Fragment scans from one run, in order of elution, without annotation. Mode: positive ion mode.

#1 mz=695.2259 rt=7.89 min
695.2252 (100), 691.9717 (19), 691.7234 (19), 680.7151 (13), 692.2222 (11), 680.4648 (11), 680.9708 (10), 692.4763 (6), 186.9721 (6), 681.2173 (5)

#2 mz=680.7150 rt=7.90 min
680.7144 (100), 519.2560 (17), 186.9709 (11), 520.2579 (10), 268.9822 (8), 254.9667 (7), 172.9515 (5), 104.9565 (4), 184.8641 (4), 554.8714 (4)

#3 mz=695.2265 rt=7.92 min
695.2263 (100), 691.7202 (21), 692.2260 (19), 680.9641 (18), 691.9747 (16), 680.7117 (11), 680.4588 (8), 692.4785 (6), 681.2173 (5), 186.9694 (5)

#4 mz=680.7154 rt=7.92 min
680.7148 (100), 519.2559 (18), 186.9686 (7), 520.2606 (6), 268.9823 (6), 228.9614 (5), 551.3234 (5), 607.3907 (4), 666.2012 (4), 104.9568 (4)

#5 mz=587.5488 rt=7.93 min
587.5480 (100), 519.2589 (17), 104.9556 (11), 520.2639 (7), 585.4558 (7), 184.8644 (6), 186.9709 (6), 585.5296 (5), 172.9559 (3), 176.0406 (3)

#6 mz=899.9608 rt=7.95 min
899.9603 (100), 898.3767 (6), 880.2779 (6), 880.6104 (4), 898.1232 (4), 884.3595 (3), 883.8620 (3), 884.1102 (3), 897.8735 (3), 467.3017 (3)

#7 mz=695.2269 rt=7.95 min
695.2250 (100), 691.9692 (18), 691.7224 (17), 680.7122 (13), 692.2258 (13), 680.9612 (9), 680.4602 (9), 681.2188 (9), 692.4788 (8), 268.9825 (7)

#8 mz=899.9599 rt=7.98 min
899.9598 (100), 898.3700 (10), 884.1186 (6), 883.8653 (6), 884.3627 (5), 880.6095 (5), 898.1193 (5), 880.2804 (4), 884.6196 (3), 409.2534 (3)

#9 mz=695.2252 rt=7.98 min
695.2228 (100), 691.9712 (20), 691.7203 (15), 680.4636 (11), 680.7125 (10), 692.2210 (10), 680.9683 (9), 692.4628 (7), 228.9623 (7), 186.9720 (5)

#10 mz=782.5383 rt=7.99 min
779.2841 (100), 782.5409 (80), 779.0323 (66), 779.5354 (64), 767.7799 (47), 768.0261 (42), 778.7826 (40), 779.7741 (35), 767.5293 (34), 780.0334 (34)

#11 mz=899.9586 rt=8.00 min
899.9578 (100), 884.1147 (6), 898.3682 (5), 884.3633 (4), 525.3502 (4), 883.8583 (3), 898.1158 (3), 612.9102 (3), 880.6138 (3), 880.9459 (3)

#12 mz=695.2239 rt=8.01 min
695.2235 (100), 691.9702 (22), 691.7198 (16), 680.7123 (15), 680.9604 (12), 692.2189 (11), 680.4656 (10), 692.4705 (9), 186.9723 (9), 691.4713 (7)

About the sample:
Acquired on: impact HD
Run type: pooled QC
Title: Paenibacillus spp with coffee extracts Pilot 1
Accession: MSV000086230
